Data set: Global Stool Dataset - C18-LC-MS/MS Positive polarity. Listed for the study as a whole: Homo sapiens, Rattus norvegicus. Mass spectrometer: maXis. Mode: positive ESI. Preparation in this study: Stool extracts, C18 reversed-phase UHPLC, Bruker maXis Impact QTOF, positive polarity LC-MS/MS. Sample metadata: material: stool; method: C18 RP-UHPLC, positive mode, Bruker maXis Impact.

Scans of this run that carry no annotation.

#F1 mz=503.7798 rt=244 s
129.105 <100> / 102.058 <85> / 187.076 <79> / 159.082 <67> / 141.069 <63> / 120.086 <59> / 502.244 <51> / 501.194 <40> / 136.079 <38> / 181.064 <38> / 133.070 <37> / 263.147 <37> / 110.075 <36> / 130.052 <35>

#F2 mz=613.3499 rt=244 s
613.351 <100> / 201.128 <10> / 387.230 <8> / 280.170 <6> / 203.142 <5> / 167.084 <5> / 185.095 <5> / 395.205 <4> / 413.212 <4> / 187.105 <4> / 292.101 <4> / 120.085 <3> / 136.080 <3> / 215.142 <3>

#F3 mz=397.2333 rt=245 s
173.131 <100> / 129.104 <87> / 120.082 <42> / 226.120 <35> / 244.133 <29> / 233.167 <25> / 209.129 <23> / 209.097 <22> / 123.042 <22> / 143.118 <19> / 201.132 <19> / 130.106 <19> / 258.159 <18> / 200.144 <18>

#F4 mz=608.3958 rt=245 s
133.089 <100> / 177.114 <59> / 245.118 <55> / 217.120 <53> / 120.082 <48> / 221.144 <47> / 147.078 <39> / 201.094 <37> / 129.103 <35> / 606.339 <35> / 136.078 <34> / 606.298 <33> / 209.100 <31> / 249.168 <31>

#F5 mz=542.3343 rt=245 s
201.127 <100> / 136.078 <97> / 227.106 <61> / 152.073 <60> / 341.186 <56> / 155.081 <53> / 199.115 <49> / 139.039 <48> / 229.158 <48> / 129.106 <47> / 180.107 <44> / 487.154 <43> / 187.107 <42> / 357.184 <42>

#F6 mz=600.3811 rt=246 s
242.153 <100> / 171.115 <96> / 143.120 <54> / 228.138 <30> / 313.226 <25> / 341.222 <17> / 203.140 <17> / 398.247 <16> / 299.175 <15> / 243.154 <14> / 260.163 <11> / 359.231 <11> / 270.185 <11> / 197.129 <11>

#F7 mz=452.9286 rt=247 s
180.104 <100> / 129.104 <70> / 260.136 <28> / 226.123 <28> / 451.223 <26> / 253.171 <23> / 237.131 <22> / 243.155 <22> / 120.082 <20> / 225.127 <19> / 184.110 <19> / 136.080 <18> / 164.073 <17> / 189.105 <17>

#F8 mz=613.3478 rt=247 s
613.351 <100> / 387.231 <50> / 280.167 <38> / 201.127 <34> / 185.095 <31> / 292.103 <27> / 298.178 <20> / 215.139 <20> / 157.097 <18> / 173.131 <18> / 388.233 <17> / 167.082 <15> / 169.133 <15> / 300.154 <14>

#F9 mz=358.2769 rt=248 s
199.182 <100> / 245.191 <53> / 180.070 <46> / 196.099 <44> / 185.097 <41> / 168.141 <38> / 138.057 <37> / 126.097 <36> / 173.131 <36> / 103.060 <35> / 175.035 <35> / 268.099 <34> / 110.063 <34> / 120.083 <33>

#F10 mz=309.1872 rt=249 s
164.073 <100> / 261.109 <97> / 138.094 <95> / 136.079 <94> / 166.089 <75> / 262.111 <38> / 126.095 <36> / 96.047 <27> / 307.114 <25> / 148.077 <22> / 309.189 <20> / 137.083 <20> / 291.174 <20> / 165.076 <20>

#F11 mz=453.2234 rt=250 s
150.058 <100> / 281.135 <42> / 287.145 <29> / 152.074 <21> / 159.095 <19> / 304.172 <16> / 151.061 <15> / 263.123 <13> / 301.105 <9> / 249.106 <9> / 130.069 <9> / 282.140 <8> / 144.084 <8> / 157.077 <7>

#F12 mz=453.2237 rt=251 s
150.058 <100> / 281.133 <44> / 152.074 <30> / 287.145 <26> / 263.123 <25> / 130.069 <18> / 249.109 <13> / 304.172 <13> / 159.097 <12> / 129.104 <11> / 301.106 <10> / 288.147 <10> / 144.085 <9> / 282.136 <9>

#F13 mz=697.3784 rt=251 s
697.379 <100> / 136.080 <7> / 182.083 <6> / 583.301 <5> / 185.166 <5> / 225.145 <5> / 274.104 <5> / 695.277 <5> / 372.159 <5> / 334.136 <5> / 498.236 <5> / 292.198 <4> / 461.141 <4> / 150.057 <4>

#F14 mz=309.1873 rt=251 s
261.107 <100> / 136.079 <69> / 164.073 <52> / 138.093 <33> / 262.110 <30> / 309.187 <28> / 96.047 <28> / 126.094 <26> / 307.116 <21> / 139.095 <19> / 166.090 <19> / 233.113 <18> / 130.087 <16> / 137.078 <16>

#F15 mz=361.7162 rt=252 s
129.106 <100> / 173.132 <69> / 120.084 <45> / 184.114 <22> / 209.095 <20> / 136.079 <19> / 132.084 <18> / 302.115 <18> / 226.124 <18> / 148.053 <17> / 164.084 <17> / 206.095 <16> / 256.199 <14> / 109.077 <14>

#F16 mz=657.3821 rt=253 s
657.380 <100> / 347.167 <9> / 182.083 <6> / 136.076 <6> / 164.074 <6> / 655.335 <6> / 129.105 <5> / 173.130 <5> / 199.104 <4> / 331.169 <4> / 180.108 <4> / 317.159 <4> / 348.165 <4> / 408.157 <4>

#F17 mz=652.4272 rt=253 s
182.085 <100> / 164.075 <98> / 133.091 <71> / 183.090 <66> / 180.105 <63> / 177.112 <58> / 343.173 <54> / 331.172 <53> / 126.095 <51> / 332.177 <50> / 110.075 <50> / 329.151 <50> / 371.170 <46> / 633.224 <46>

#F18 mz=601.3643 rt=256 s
211.110 <100> / 201.128 <85> / 339.174 <74> / 180.106 <62> / 143.120 <52> / 197.131 <51> / 136.074 <49> / 357.183 <49> / 242.154 <46> / 229.121 <44> / 132.104 <42> / 183.091 <42> / 120.083 <42> / 159.093 <38>

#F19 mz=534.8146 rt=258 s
187.110 <100> / 136.077 <79> / 120.082 <61> / 180.103 <34> / 458.210 <33> / 185.169 <31> / 459.199 <31> / 159.097 <30> / 235.106 <29> / 317.130 <29> / 226.120 <27> / 233.090 <26> / 307.106 <25> / 369.192 <24>

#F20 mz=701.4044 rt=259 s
701.405 <100> / 351.174 <16> / 397.183 <13> / 698.364 <9> / 164.075 <7> / 180.104 <6> / 398.189 <6> / 155.070 <5> / 391.204 <5> / 229.123 <5> / 120.082 <5> / 247.113 <5> / 272.126 <5> / 186.131 <4>

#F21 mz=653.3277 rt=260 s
344.177 <100> / 343.170 <39> / 653.327 <38> / 512.250 <33> / 345.180 <30> / 485.261 <22> / 136.077 <14> / 484.253 <11> / 182.082 <10> / 120.086 <9> / 249.123 <9> / 651.295 <9> / 397.172 <9> / 137.083 <8>

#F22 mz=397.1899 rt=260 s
190.092 <100> / 351.181 <96> / 352.181 <55> / 164.074 <41> / 118.069 <38> / 191.093 <21> / 397.185 <19> / 144.083 <16> / 117.072 <15> / 146.099 <12> / 130.068 <12> / 131.075 <11> / 162.094 <8> / 353.183 <7>

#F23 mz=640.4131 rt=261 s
244.133 <100> / 284.202 <55> / 213.163 <39> / 171.117 <33> / 415.221 <32> / 397.184 <31> / 413.247 <27> / 300.157 <26> / 155.081 <26> / 416.231 <23> / 201.093 <21> / 229.153 <20> / 512.315 <20> / 180.107 <19>

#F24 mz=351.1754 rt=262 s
180.104 <100> / 196.099 <64> / 181.110 <14> / 334.196 <12> / 351.180 <12> / 349.175 <11> / 136.080 <10> / 175.123 <10> / 166.093 <10> / 190.089 <10> / 192.102 <10> / 349.221 <10> / 137.067 <9> / 159.092 <9>

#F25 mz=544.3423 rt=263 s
185.131 <100> / 157.136 <83> / 243.137 <58> / 229.121 <52> / 284.202 <40> / 201.126 <38> / 197.132 <18> / 186.135 <15> / 185.164 <15> / 132.104 <14> / 413.249 <14> / 261.147 <14> / 136.078 <12> / 360.216 <11>

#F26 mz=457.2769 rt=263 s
189.088 <100> / 332.103 <88> / 229.154 <60> / 187.146 <57> / 126.057 <55> / 120.082 <48> / 276.142 <43> / 136.078 <42> / 180.105 <41> / 150.094 <40> / 110.074 <37> / 164.071 <36> / 246.113 <36> / 159.093 <35>

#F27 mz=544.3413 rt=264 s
185.131 <100> / 157.136 <87> / 243.137 <59> / 229.122 <58> / 136.075 <49> / 129.103 <45> / 180.105 <41> / 120.083 <33> / 201.127 <32> / 363.112 <29> / 284.202 <28> / 229.156 <27> / 198.129 <26> / 197.130 <25>

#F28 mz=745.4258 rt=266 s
745.428 <100> / 180.102 <32> / 155.069 <23> / 331.172 <16> / 120.083 <15> / 398.178 <14> / 300.156 <12> / 276.140 <11> / 305.188 <11> / 743.412 <11> / 213.130 <11> / 384.156 <10> / 400.192 <10> / 105.070 <10>

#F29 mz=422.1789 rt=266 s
136.079 <100> / 420.252 <100> / 180.104 <85> / 168.105 <72> / 235.119 <61> / 110.074 <54> / 295.167 <50> / 120.082 <50> / 166.088 <48> / 279.086 <47> / 277.154 <47> / 404.160 <45> / 126.091 <42> / 237.071 <42>

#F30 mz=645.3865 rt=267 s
286.179 <100> / 173.092 <95> / 145.099 <32> / 331.163 <29> / 180.103 <28> / 243.135 <27> / 229.120 <25> / 187.110 <23> / 385.244 <23> / 287.185 <23> / 245.116 <22> / 514.283 <21> / 185.128 <20> / 201.122 <18>
